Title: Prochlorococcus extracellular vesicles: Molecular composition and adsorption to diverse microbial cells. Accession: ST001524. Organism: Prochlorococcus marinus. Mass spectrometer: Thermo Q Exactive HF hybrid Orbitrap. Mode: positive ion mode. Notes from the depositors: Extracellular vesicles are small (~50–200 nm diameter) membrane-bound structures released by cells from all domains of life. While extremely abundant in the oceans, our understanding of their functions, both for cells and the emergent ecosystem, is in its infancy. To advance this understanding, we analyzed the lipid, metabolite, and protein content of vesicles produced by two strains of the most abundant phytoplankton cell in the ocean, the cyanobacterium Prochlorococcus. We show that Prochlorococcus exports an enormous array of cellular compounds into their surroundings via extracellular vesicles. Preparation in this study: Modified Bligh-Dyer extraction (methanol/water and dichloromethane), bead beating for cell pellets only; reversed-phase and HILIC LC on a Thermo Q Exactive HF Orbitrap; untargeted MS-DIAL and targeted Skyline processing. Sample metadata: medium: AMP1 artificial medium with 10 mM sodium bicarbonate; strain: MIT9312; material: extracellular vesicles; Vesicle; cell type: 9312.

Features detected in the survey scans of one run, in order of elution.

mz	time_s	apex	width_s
296.045	136	2.4e5	27
244.191	136	2.4e5	7
274.910	136	2.2e5	20
99.092	136	2.1e5	8
266.173	136	1.8e5	8
184.920	136	1.2e5	31
146.925	136	1.1e5	26
290.884	136	1.0e5	25
253.924	136	8.4e4	34
139.076	136	5.9e4	25
179.107	136	5.8e4	21
144.081	136	5.6e4	23
318.900	136	5.3e4	19
186.912	136	5.2e4	25
176.071	136	4.9e4	20
310.926	136	4.8e4	23
179.064	136	4.5e4	23
150.066	136	4.5e4	25
126.078	136	4.4e4	12
130.958	136	4.2e4	13
274.936	136	4.2e4	9
184.133	136	3.9e4	5
226.180	137	3.5e5	13
472.276	137	1.7e5	8
319.895	137	8.9e4	27
201.073	137	8.5e4	5
206.058	137	8.4e4	6
209.138	137	8.1e4	6
340.882	137	6.9e4	25
385.343	137	5.9e4	6
182.058	137	5.5e4	4
226.904	137	5.5e4	23
215.077	137	5.1e4	21
123.055	137	4.5e4	16
250.892	138	1.6e5	28
165.031	138	1.2e5	6
271.152	138	8.6e4	22
564.359	138	4.0e4	7
283.152	139	1.0e5	10
129.957	139	7.0e4	28
434.181	140	2.7e5	7
417.154	140	1.9e5	7
153.091	140	1.3e5	8
142.122	140	1.0e5	5
402.233	140	9.3e4	7
439.137	140	8.2e4	7
193.144	140	6.4e4	6
156.077	140	4.4e4	28
186.149	140	4.0e4	8
476.307	141	4.9e5	6
428.249	141	1.9e5	8
358.207	141	1.8e5	6
441.333	141	1.5e5	8
520.333	141	1.2e5	7
147.959	141	8.9e4	41
478.208	141	7.5e4	6
185.081	141	7.3e4	6
166.975	141	6.1e4	87
252.025	141	5.6e4	24
481.262	141	5.5e4	5
201.111	142	7.4e4	11
169.980	142	6.4e4	27
167.107	142	5.7e4	25
223.154	142	5.3e4	4
433.204	142	4.4e4	4
362.023	142	4.4e4	21
172.133	143	4.5e5	8
265.189	143	2.6e5	41
437.236	143	2.2e5	7
453.210	143	2.0e5	7
218.139	143	1.6e5	7
415.254	143	8.2e4	5
244.210	143	8.0e4	145
245.136	143	5.5e4	5
164.082	143	4.6e4	19
248.149	143	4.5e4	5
112.062	143	4.4e4	25
208.181	143	4.3e4	21
314.181	144	2.3e5	7
140.068	144	1.5e5	188
223.094	144	7.8e4	11
153.139	144	7.1e4	158
262.165	144	6.5e4	8
137.096	144	6.4e4	33
230.248	144	5.3e4	5
193.109	144	5.2e4	36
169.072	144	4.8e4	27
225.110	144	4.5e4	11
236.128	144	4.1e4	20
266.223	145	4.3e5	141
393.210	145	3.7e5	6
409.183	145	2.8e5	7
272.186	145	2.5e5	8
371.228	145	1.9e5	7
384.223	145	1.7e5	7
300.181	145	1.6e5	13
295.238	145	8.2e4	8
319.137	145	8.0e4	7
208.001	145	4.5e4	20
141.077	145	4.1e4	13
150.128	145	3.9e4	11
367.094	146	6.2e4	24
365.157	147	5.5e5	8
126.092	147	2.0e5	7
181.122	147	1.3e5	8
152.107	147	8.4e4	8
183.143	147	5.9e4	15
94.930	147	5.4e4	33
108.056	147	4.8e4	22
195.149	147	4.7e4	7
158.092	147	4.3e4	21
229.191	148	2.6e5	19
316.175	148	2.6e5	8
288.180	148	1.7e5	11
270.155	148	1.5e5	6
212.164	148	1.5e5	14
245.186	148	1.4e5	36
235.118	148	1.4e5	6
275.110	148	1.3e5	6
251.173	148	1.2e5	22
163.123	148	9.7e4	9
154.123	148	9.7e4	8
236.073	148	8.6e4	492
253.128	148	7.3e4	5
96.922	148	5.3e4	20
130.065	148	5.0e4	30
285.030	148	4.9e4	15
170.093	148	4.3e4	18
120.973	148	4.2e4	6
184.170	148	4.0e4	8
281.222	149	1.9e5	8
209.138	149	5.4e4	5
104.107	149	5.0e4	20
213.931	149	4.9e4	25
132.081	149	4.7e4	11
126.078	149	4.4e4	8
150.091	149	4.2e4	16
269.898	149	4.2e4	13
267.147	149	4.2e4	8
156.138	150	3.0e5	9
258.170	150	2.8e5	29
139.123	150	2.2e5	497
98.097	150	1.0e5	10
252.207	150	9.9e4	22
134.064	150	7.7e4	9
214.141	150	7.1e4	5
294.952	150	6.5e4	38
306.030	150	5.8e4	42
244.002	150	5.6e4	12
460.218	150	5.3e4	5
292.876	150	5.1e4	16
143.070	150	4.5e4	6
326.900	150	4.2e4	6
185.092	150	3.9e4	6
340.196	150	1.2e5	13
250.165	150	8.0e4	15
194.997	150	5.1e4	35
351.952	150	4.9e4	30
345.152	150	4.5e4	8
130.061	150	4.3e4	16
140.107	151	3.9e5	7
229.105	151	7.3e4	10
119.049	151	5.3e4	7
146.980	152	3.1e5	448
230.140	152	2.6e5	31
340.182	152	1.8e5	7
116.071	152	9.4e4	7
153.102	152	5.1e4	24
229.141	153	2.1e5	8
123.941	153	4.6e4	30
231.084	154	2.6e5	5
191.092	154	1.8e5	6
311.185	154	1.2e5	6
215.175	154	1.1e5	9
226.128	154	9.3e4	4
221.138	154	5.9e4	5
238.191	154	5.9e4	18
392.291	154	5.3e4	23
237.157	154	5.1e4	4
537.166	154	4.8e4	257
365.136	154	4.3e4	21
215.125	155	2.9e5	7
267.207	155	1.6e5	7
139.075	155	6.8e4	7
421.173	155	6.3e4	126
209.165	155	5.8e4	39
555.318	155	5.7e4	11
511.123	155	4.3e4	4
203.008	156	5.4e5	5
239.079	156	4.8e5	5
226.084	156	4.5e5	5
484.186	156	3.0e5	9
218.982	156	2.7e5	5
216.160	156	1.8e5	7
337.105	156	1.4e5	7
490.286	156	1.0e5	5
243.120	156	7.3e4	9
186.149	156	6.9e4	13
467.160	157	5.6e5	8
89.060	157	5.0e5	6
